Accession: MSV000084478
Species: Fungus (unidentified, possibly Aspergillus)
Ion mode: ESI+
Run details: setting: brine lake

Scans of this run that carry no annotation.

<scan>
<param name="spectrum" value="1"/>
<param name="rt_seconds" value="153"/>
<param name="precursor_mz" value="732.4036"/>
<peaks>
  <Peak productMz="434.2281" abundance="0.24"/>
  <Peak productMz="464.2390" abundance="0.40"/>
  <Peak productMz="482.2495" abundance="0.18"/>
  <Peak productMz="533.2970" abundance="0.65"/>
  <Peak productMz="534.2990" abundance="0.19"/>
  <Peak productMz="545.2972" abundance="0.17"/>
  <Peak productMz="563.3080" abundance="1.00"/>
  <Peak productMz="564.3107" abundance="0.27"/>
  <Peak productMz="599.3287" abundance="0.24"/>
  <Peak productMz="678.3713" abundance="0.25"/>
</peaks>
</scan>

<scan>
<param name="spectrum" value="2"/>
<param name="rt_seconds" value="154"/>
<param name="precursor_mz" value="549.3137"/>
<peaks>
  <Peak productMz="294.1823" abundance="0.17"/>
  <Peak productMz="298.1411" abundance="0.15"/>
  <Peak productMz="299.2082" abundance="0.14"/>
  <Peak productMz="310.1769" abundance="0.11"/>
  <Peak productMz="326.2073" abundance="1.00"/>
  <Peak productMz="327.2124" abundance="0.09"/>
  <Peak productMz="391.2346" abundance="0.36"/>
  <Peak productMz="419.2289" abundance="0.32"/>
  <Peak productMz="482.2601" abundance="0.10"/>
  <Peak productMz="534.2917" abundance="0.21"/>
</peaks>
</scan>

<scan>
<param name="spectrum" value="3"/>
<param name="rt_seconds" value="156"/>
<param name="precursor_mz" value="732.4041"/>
<peaks>
  <Peak productMz="434.2286" abundance="0.23"/>
  <Peak productMz="464.2392" abundance="0.36"/>
  <Peak productMz="482.2499" abundance="0.16"/>
  <Peak productMz="533.2973" abundance="0.59"/>
  <Peak productMz="534.2984" abundance="0.22"/>
  <Peak productMz="545.2969" abundance="0.19"/>
  <Peak productMz="563.3080" abundance="1.00"/>
  <Peak productMz="564.3113" abundance="0.27"/>
  <Peak productMz="599.3289" abundance="0.23"/>
  <Peak productMz="678.3705" abundance="0.25"/>
</peaks>
</scan>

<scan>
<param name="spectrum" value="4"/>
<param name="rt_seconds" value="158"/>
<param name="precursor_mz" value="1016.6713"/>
<peaks>
  <Peak productMz="534.2926" abundance="0.90"/>
  <Peak productMz="535.2958" abundance="0.26"/>
  <Peak productMz="556.2740" abundance="1.00"/>
  <Peak productMz="557.2775" abundance="0.32"/>
  <Peak productMz="1011.9189" abundance="0.49"/>
  <Peak productMz="1012.1688" abundance="0.77"/>
  <Peak productMz="1012.4195" abundance="0.70"/>
  <Peak productMz="1012.6695" abundance="0.59"/>
  <Peak productMz="1012.9194" abundance="0.35"/>
  <Peak productMz="1016.6726" abundance="0.63"/>
</peaks>
</scan>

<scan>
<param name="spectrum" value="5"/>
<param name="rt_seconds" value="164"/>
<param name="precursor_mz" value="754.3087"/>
<peaks>
  <Peak productMz="326.2066" abundance="0.07"/>
  <Peak productMz="508.1844" abundance="0.10"/>
  <Peak productMz="526.1974" abundance="0.25"/>
  <Peak productMz="527.1974" abundance="0.06"/>
  <Peak productMz="556.2742" abundance="0.07"/>
  <Peak productMz="657.2910" abundance="0.07"/>
  <Peak productMz="718.2849" abundance="0.09"/>
  <Peak productMz="736.2979" abundance="0.20"/>
  <Peak productMz="737.2986" abundance="0.08"/>
  <Peak productMz="754.3084" abundance="1.00"/>
</peaks>
</scan>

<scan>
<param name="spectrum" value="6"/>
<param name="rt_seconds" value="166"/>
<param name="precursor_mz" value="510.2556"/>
<peaks>
  <Peak productMz="281.1497" abundance="1.00"/>
  <Peak productMz="282.1519" abundance="0.15"/>
  <Peak productMz="310.1385" abundance="0.37"/>
  <Peak productMz="327.1664" abundance="0.36"/>
  <Peak productMz="345.1554" abundance="0.24"/>
  <Peak productMz="351.2016" abundance="0.14"/>
  <Peak productMz="363.1653" abundance="0.26"/>
  <Peak productMz="364.1657" abundance="0.08"/>
  <Peak productMz="395.1934" abundance="0.10"/>
  <Peak productMz="493.2299" abundance="0.21"/>
</peaks>
</scan>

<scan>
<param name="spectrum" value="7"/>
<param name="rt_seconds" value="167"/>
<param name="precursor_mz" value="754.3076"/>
<peaks>
  <Peak productMz="326.2072" abundance="0.15"/>
  <Peak productMz="523.2875" abundance="0.26"/>
  <Peak productMz="526.1985" abundance="0.19"/>
  <Peak productMz="556.2715" abundance="0.16"/>
  <Peak productMz="622.3557" abundance="0.33"/>
  <Peak productMz="623.3582" abundance="0.13"/>
  <Peak productMz="736.2970" abundance="0.20"/>
  <Peak productMz="737.2970" abundance="0.13"/>
  <Peak productMz="751.3703" abundance="0.15"/>
  <Peak productMz="754.3082" abundance="1.00"/>
</peaks>
</scan>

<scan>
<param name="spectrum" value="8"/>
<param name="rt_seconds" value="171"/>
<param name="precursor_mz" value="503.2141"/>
<peaks>
  <Peak productMz="255.1495" abundance="0.36"/>
  <Peak productMz="257.0923" abundance="0.48"/>
  <Peak productMz="283.1443" abundance="1.00"/>
  <Peak productMz="293.1288" abundance="0.37"/>
  <Peak productMz="311.1385" abundance="0.43"/>
  <Peak productMz="328.1656" abundance="0.95"/>
  <Peak productMz="345.1560" abundance="0.42"/>
  <Peak productMz="356.1606" abundance="0.41"/>
  <Peak productMz="363.1666" abundance="0.32"/>
  <Peak productMz="503.2130" abundance="0.55"/>
</peaks>
</scan>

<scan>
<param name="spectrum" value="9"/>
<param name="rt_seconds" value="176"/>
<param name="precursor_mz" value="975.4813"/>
<peaks>
  <Peak productMz="498.2323" abundance="0.02"/>
  <Peak productMz="650.2780" abundance="0.15"/>
  <Peak productMz="651.2802" abundance="0.05"/>
  <Peak productMz="678.2957" abundance="0.03"/>
  <Peak productMz="699.3823" abundance="0.02"/>
  <Peak productMz="763.4351" abundance="0.04"/>
  <Peak productMz="764.4392" abundance="0.02"/>
  <Peak productMz="860.4162" abundance="0.12"/>
  <Peak productMz="861.4191" abundance="0.05"/>
  <Peak productMz="975.4811" abundance="1.00"/>
</peaks>
</scan>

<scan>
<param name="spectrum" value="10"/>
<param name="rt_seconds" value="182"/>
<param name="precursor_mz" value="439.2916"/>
<peaks>
  <Peak productMz="279.1104" abundance="0.05"/>
  <Peak productMz="305.0900" abundance="0.05"/>
  <Peak productMz="308.1963" abundance="0.08"/>
  <Peak productMz="323.1010" abundance="0.08"/>
  <Peak productMz="326.2074" abundance="1.00"/>
  <Peak productMz="327.2102" abundance="0.11"/>
  <Peak productMz="418.1963" abundance="0.05"/>
  <Peak productMz="420.1561" abundance="0.06"/>
  <Peak productMz="421.2814" abundance="0.06"/>
  <Peak productMz="439.2918" abundance="0.09"/>
</peaks>
</scan>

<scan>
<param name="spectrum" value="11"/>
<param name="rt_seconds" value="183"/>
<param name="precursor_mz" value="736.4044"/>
<peaks>
  <Peak productMz="257.1285" abundance="0.06"/>
  <Peak productMz="326.2069" abundance="0.03"/>
  <Peak productMz="349.2237" abundance="0.05"/>
  <Peak productMz="377.2183" abundance="0.10"/>
  <Peak productMz="411.2030" abundance="0.05"/>
  <Peak productMz="492.2819" abundance="0.04"/>
  <Peak productMz="593.3452" abundance="0.11"/>
  <Peak productMz="621.3400" abundance="0.43"/>
  <Peak productMz="622.3429" abundance="0.14"/>
  <Peak productMz="736.4041" abundance="1.00"/>
</peaks>
</scan>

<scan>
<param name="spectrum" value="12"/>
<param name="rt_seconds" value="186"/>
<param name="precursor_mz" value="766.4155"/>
<peaks>
  <Peak productMz="269.1288" abundance="0.19"/>
  <Peak productMz="287.1390" abundance="0.08"/>
  <Peak productMz="337.2228" abundance="0.12"/>
  <Peak productMz="365.2184" abundance="0.37"/>
  <Peak productMz="480.2819" abundance="1.00"/>
  <Peak productMz="481.2841" abundance="0.23"/>
  <Peak productMz="651.3501" abundance="0.39"/>
  <Peak productMz="652.3541" abundance="0.14"/>
  <Peak productMz="748.4017" abundance="0.08"/>
  <Peak productMz="766.4141" abundance="0.49"/>
</peaks>
</scan>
